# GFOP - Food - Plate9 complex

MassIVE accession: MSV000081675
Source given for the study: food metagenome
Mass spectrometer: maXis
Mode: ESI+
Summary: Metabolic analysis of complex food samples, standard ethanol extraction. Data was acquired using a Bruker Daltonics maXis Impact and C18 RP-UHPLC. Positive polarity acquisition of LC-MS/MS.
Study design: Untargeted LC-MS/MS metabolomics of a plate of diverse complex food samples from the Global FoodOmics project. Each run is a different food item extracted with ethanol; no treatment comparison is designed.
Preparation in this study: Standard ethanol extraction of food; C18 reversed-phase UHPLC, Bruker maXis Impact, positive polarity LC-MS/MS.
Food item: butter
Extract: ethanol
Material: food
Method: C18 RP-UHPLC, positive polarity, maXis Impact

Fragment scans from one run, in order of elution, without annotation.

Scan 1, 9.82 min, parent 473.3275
TOP (70-100%):
361.200
HIGH (30-70%):
305.137
MID (10-30%):
249.073; 306.139; 362.205; 417.264
LOW (0-10%):
236.243; 418.270

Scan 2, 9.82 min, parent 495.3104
TOP (70-100%):
495.311
LOW (0-10%):
242.288; 363.201

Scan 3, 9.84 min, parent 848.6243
TOP (70-100%):
250.259; 506.503
HIGH (30-70%):
507.505
MID (10-30%):
251.261; 264.274; 268.269; 488.492; 830.612
LOW (0-10%):
184.077; 238.258; 476.491; 489.496; 508.510; 831.616

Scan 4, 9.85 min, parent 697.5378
TOP (70-100%):
514.469; 638.465
HIGH (30-70%):
515.474; 639.466; 697.538
MID (10-30%):
146.984; 184.077
LOW (0-10%):
86.099; 516.474; 640.473; 694.536

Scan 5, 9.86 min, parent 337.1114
TOP (70-100%):
184.077
HIGH (30-70%):
236.242
MID (10-30%):
125.003; 237.246; 264.275
LOW (0-10%):
82.067; 86.098; 185.081

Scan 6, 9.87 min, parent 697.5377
TOP (70-100%):
514.469; 638.465
HIGH (30-70%):
515.472; 639.466; 697.537
MID (10-30%):
146.984; 184.078
LOW (0-10%):
474.479; 492.488; 516.474; 640.463; 694.542

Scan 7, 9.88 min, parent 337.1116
TOP (70-100%):
184.078
HIGH (30-70%):
236.242
MID (10-30%):
125.002; 264.274
LOW (0-10%):
86.098; 185.079; 237.246

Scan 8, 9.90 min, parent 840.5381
TOP (70-100%):
383.250; 399.246
HIGH (30-70%):
142.030; 158.060; 184.077; 255.164; 353.239; 506.264
MID (10-30%):
125.099; 155.111; 171.069; 189.116; 197.049; 199.101; 227.132; 229.149; 241.149; 242.155; 269.145; 283.197; 299.082; 299.156; 325.245; 326.249; 371.252; 384.257; 400.248; 541.384

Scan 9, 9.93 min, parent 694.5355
TOP (70-100%):
694.536
MID (10-30%):
514.469; 638.463
LOW (0-10%):
86.101; 146.984; 184.078; 238.261; 256.262; 257.272; 272.265; 313.282; 474.477; 492.485; 510.498; 511.503; 512.506; 515.472; 529.511; 639.467

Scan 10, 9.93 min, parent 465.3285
TOP (70-100%):
465.328
HIGH (30-70%):
271.197; 355.290
MID (10-30%):
127.115; 155.149; 293.182; 299.228
LOW (0-10%):
123.064; 300.233; 321.211; 377.269; 378.279

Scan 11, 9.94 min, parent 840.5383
TOP (70-100%):
184.078
HIGH (30-70%):
142.030; 158.061; 353.242; 383.253; 399.248
MID (10-30%):
109.105; 125.096; 155.111; 171.069; 173.120; 185.082; 189.115; 198.153; 199.103; 227.132; 242.156; 255.162; 299.153; 312.186; 325.245; 326.253; 371.252; 384.255; 400.251; 506.266; 638.462; 697.538

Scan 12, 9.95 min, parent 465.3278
TOP (70-100%):
465.329
MID (10-30%):
155.151; 243.167; 271.197; 299.228; 355.293; 356.296; 377.278
LOW (0-10%):
123.058; 127.114; 265.147; 321.208; 327.258; 349.243

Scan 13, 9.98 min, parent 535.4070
TOP (70-100%):
535.405
MID (10-30%):
223.138
LOW (0-10%):
109.103; 184.075; 279.163; 282.282; 299.309; 313.282; 314.279; 365.117; 375.217

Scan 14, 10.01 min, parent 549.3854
TOP (70-100%):
549.387
HIGH (30-70%):
509.326
MID (10-30%):
195.104; 321.172; 355.292; 375.215; 461.332; 510.329
LOW (0-10%):
109.105; 123.058; 173.122; 211.209; 282.283; 299.190; 319.147; 356.296; 376.223; 377.276; 431.281; 432.281; 439.351; 440.357; 462.343; 487.337; 511.335; 546.491

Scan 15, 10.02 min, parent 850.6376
TOP (70-100%):
508.518; 526.529
HIGH (30-70%):
509.521; 527.533
MID (10-30%):
270.286; 547.481; 548.487
LOW (0-10%):
184.078; 252.275; 256.268; 271.287; 288.296; 490.506; 510.524; 528.535

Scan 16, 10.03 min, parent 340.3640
TOP (70-100%):
340.364
MID (10-30%):
88.078
LOW (0-10%):
86.098; 89.079; 125.002; 184.078; 185.079; 236.244; 237.244; 264.274; 270.320; 338.348

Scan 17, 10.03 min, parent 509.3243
TOP (70-100%):
509.324
LOW (0-10%):
507.341

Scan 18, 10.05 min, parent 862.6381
TOP (70-100%):
264.274; 520.518
MID (10-30%):
265.277; 282.285; 502.508; 521.521; 844.629
LOW (0-10%):
252.274; 490.507; 503.511; 522.525; 845.630

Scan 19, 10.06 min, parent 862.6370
TOP (70-100%):
264.274
HIGH (30-70%):
520.518
MID (10-30%):
265.277; 282.284; 502.506; 521.521; 844.628
LOW (0-10%):
252.273; 490.507; 503.510; 522.525; 845.630

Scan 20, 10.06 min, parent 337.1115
TOP (70-100%):
184.077
HIGH (30-70%):
236.242
MID (10-30%):
125.002; 237.246; 264.272
LOW (0-10%):
86.098; 95.086; 96.084; 109.105; 185.076; 256.269; 337.110

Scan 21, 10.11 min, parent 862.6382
TOP (70-100%):
264.274; 520.518
MID (10-30%):
265.277; 282.285; 502.507; 521.521; 844.627
LOW (0-10%):
236.242; 252.273; 490.507; 503.510; 522.524; 845.631

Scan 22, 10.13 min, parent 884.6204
TOP (70-100%):
884.620
HIGH (30-70%):
184.077
LOW (0-10%):
185.081; 222.093; 282.115; 341.131; 452.215

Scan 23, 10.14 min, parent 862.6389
TOP (70-100%):
264.274
HIGH (30-70%):
520.518
MID (10-30%):
265.277; 282.285; 502.508; 521.521; 844.628
LOW (0-10%):
236.242; 252.273; 490.507; 503.510; 522.524; 845.631

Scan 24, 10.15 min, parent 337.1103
TOP (70-100%):
184.077
HIGH (30-70%):
236.243
MID (10-30%):
125.004; 264.274; 337.111
LOW (0-10%):
86.098; 185.080; 237.245; 265.275

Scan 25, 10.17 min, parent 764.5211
TOP (70-100%):
184.078; 467.379; 478.410
HIGH (30-70%):
295.195; 367.292; 423.353; 477.402; 479.415; 493.397; 507.413; 523.409
MID (10-30%):
147.119; 171.070; 239.241; 313.281; 351.259; 354.282; 368.296; 381.309; 395.321; 424.357; 435.354; 468.385; 494.402; 508.417; 524.413; 590.393; 630.421

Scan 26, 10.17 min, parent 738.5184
TOP (70-100%):
597.498
HIGH (30-70%):
598.500
MID (10-30%):
599.506
LOW (0-10%):
184.078; 263.242; 304.270

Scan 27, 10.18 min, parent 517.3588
TOP (70-100%):
517.360
HIGH (30-70%):
407.324
MID (10-30%):
215.133; 408.330; 429.304
LOW (0-10%):
215.089; 216.131; 237.116; 430.311; 515.397

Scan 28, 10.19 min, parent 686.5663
TOP (70-100%):
250.258
MID (10-30%):
238.257; 251.261; 268.268; 506.501
LOW (0-10%):
264.273; 488.490; 507.505; 668.555

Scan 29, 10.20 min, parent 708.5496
TOP (70-100%):
708.549
MID (10-30%):
184.078
LOW (0-10%):
185.078; 186.080; 274.097; 285.247; 313.280; 341.312; 465.365; 494.500; 525.515; 571.481; 572.487; 706.510; 706.992

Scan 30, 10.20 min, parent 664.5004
TOP (70-100%):
184.077
HIGH (30-70%):
521.465
MID (10-30%):
522.467
LOW (0-10%):
185.079; 250.258; 664.500

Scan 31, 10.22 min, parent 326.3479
TOP (70-100%):
326.348
MID (10-30%):
184.077
LOW (0-10%):
233.899; 261.898

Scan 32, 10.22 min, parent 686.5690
TOP (70-100%):
250.258
MID (10-30%):
184.078; 251.261; 264.274; 268.268; 506.502
LOW (0-10%):
238.256; 488.492; 507.500; 543.447; 668.553; 684.475

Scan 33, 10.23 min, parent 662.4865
TOP (70-100%):
184.077; 521.464
HIGH (30-70%):
522.469
LOW (0-10%):
183.178; 185.078; 226.223; 265.260; 523.471

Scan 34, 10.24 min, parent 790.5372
TOP (70-100%):
184.077
HIGH (30-70%):
491.384
MID (10-30%):
185.082; 393.306; 492.378; 493.397; 494.402; 503.415; 504.425; 533.427; 787.049; 787.557
LOW (0-10%):
109.105; 149.137; 171.068; 339.293; 351.261; 352.157; 449.371; 462.373; 505.429; 507.377; 519.415; 534.427; 616.412; 647.510; 786.559; 787.613

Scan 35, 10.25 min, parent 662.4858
TOP (70-100%):
521.465
HIGH (30-70%):
184.077; 522.469
LOW (0-10%):
183.179; 265.257; 523.473

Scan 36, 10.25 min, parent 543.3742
TOP (70-100%):
543.375
MID (10-30%):
243.164; 265.146; 405.312; 433.338
LOW (0-10%):
95.085; 301.222; 406.306; 427.285; 434.343; 455.324; 456.327; 541.418

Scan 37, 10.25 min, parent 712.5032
TOP (70-100%):
571.481
HIGH (30-70%):
285.247; 572.485
LOW (0-10%):
203.184; 211.209; 264.273; 286.252; 330.285; 573.489

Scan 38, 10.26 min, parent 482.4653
TOP (70-100%):
236.242
MID (10-30%):
224.242; 237.243; 254.252
LOW (0-10%):
225.247; 255.256; 264.275

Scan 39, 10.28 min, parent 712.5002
TOP (70-100%):
264.274; 571.480
HIGH (30-70%):
236.242; 285.247; 518.502; 536.513; 572.483
MID (10-30%):
252.272; 254.253; 265.276; 282.285; 506.501
LOW (0-10%):
184.078; 203.182; 211.210; 224.244; 237.241; 250.257; 330.281; 339.257; 519.508; 520.514; 537.517; 573.488; 698.571; 699.570

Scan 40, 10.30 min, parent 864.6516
TOP (70-100%):
522.533; 540.543
HIGH (30-70%):
523.536; 541.547
MID (10-30%):
256.268; 284.300
LOW (0-10%):
266.289; 285.303; 302.311; 504.522; 524.539; 542.550

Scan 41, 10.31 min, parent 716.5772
TOP (70-100%):
264.275
HIGH (30-70%):
236.242; 518.501
MID (10-30%):
252.274; 265.276; 282.285; 506.502; 519.505; 536.513; 537.514
LOW (0-10%):
184.078; 224.241; 237.247; 253.278; 254.255; 507.507; 520.512; 572.485; 698.566; 699.567

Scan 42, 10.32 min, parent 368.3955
TOP (70-100%):
368.396
MID (10-30%):
256.267
LOW (0-10%):
88.077; 102.095; 144.142; 172.173; 200.202; 257.271; 324.334; 349.355; 366.121

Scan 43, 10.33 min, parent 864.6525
TOP (70-100%):
522.533; 540.544
HIGH (30-70%):
523.536
MID (10-30%):
284.300; 541.547
LOW (0-10%):
200.205; 256.268; 266.289; 302.311; 504.522; 524.538; 542.549

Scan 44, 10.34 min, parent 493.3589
TOP (70-100%):
493.358
MID (10-30%):
155.147; 299.226; 321.207; 327.259; 349.240; 355.291; 377.272
LOW (0-10%):
95.088; 99.079; 127.116; 128.119; 137.139; 184.075; 236.243; 262.258; 300.228; 328.260; 356.295; 378.281; 491.306

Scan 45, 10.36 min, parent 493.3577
TOP (70-100%):
493.357
HIGH (30-70%):
355.288
MID (10-30%):
99.083; 155.146; 271.196; 299.229; 327.258; 356.298; 377.276
LOW (0-10%):
95.090; 127.114; 183.179; 293.173; 300.231; 321.211; 328.256; 349.235; 378.276; 383.317

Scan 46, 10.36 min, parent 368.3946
TOP (70-100%):
368.396
HIGH (30-70%):
144.141
LOW (0-10%):
83.089; 95.088; 145.145; 324.334; 366.111

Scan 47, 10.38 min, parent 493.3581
TOP (70-100%):
493.358
HIGH (30-70%):
383.321
MID (10-30%):
155.146; 271.195; 299.228; 321.212; 384.324
LOW (0-10%):
71.052; 71.088; 85.102; 95.087; 109.103; 127.114; 137.136; 156.153; 183.180; 272.201; 293.177; 300.229; 301.237; 322.219; 327.257; 328.248; 349.244; 355.287; 356.295; 405.306; 406.311

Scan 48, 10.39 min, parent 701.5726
TOP (70-100%):
184.077; 264.273
MID (10-30%):
265.277; 282.284; 520.517; 682.570
LOW (0-10%):
185.081; 252.273; 502.506; 521.522; 683.573

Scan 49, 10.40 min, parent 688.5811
TOP (70-100%):
547.481
HIGH (30-70%):
184.077; 508.517; 548.486
MID (10-30%):
509.520
LOW (0-10%):
252.276; 256.267; 263.242; 270.283; 288.295; 526.533; 527.530; 549.489

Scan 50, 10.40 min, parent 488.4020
TOP (70-100%):
271.195; 383.322
HIGH (30-70%):
127.114; 299.228; 327.258
MID (10-30%):
109.104; 155.145; 183.175; 272.200; 293.177; 328.263; 355.292; 405.305
LOW (0-10%):
71.087; 95.086; 99.084; 184.182; 243.163; 257.223; 300.236; 321.209; 384.322

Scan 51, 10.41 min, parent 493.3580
TOP (70-100%):
493.358
HIGH (30-70%):
383.320
MID (10-30%):
243.164; 271.195
LOW (0-10%):
71.051; 95.089; 99.083; 109.101; 127.115; 155.149; 183.177; 211.211; 244.168; 265.144; 272.198; 293.175; 299.228; 321.209; 327.260; 328.262; 349.237; 355.292; 356.292; 377.270; 384.327; 405.304; 406.307; 491.307
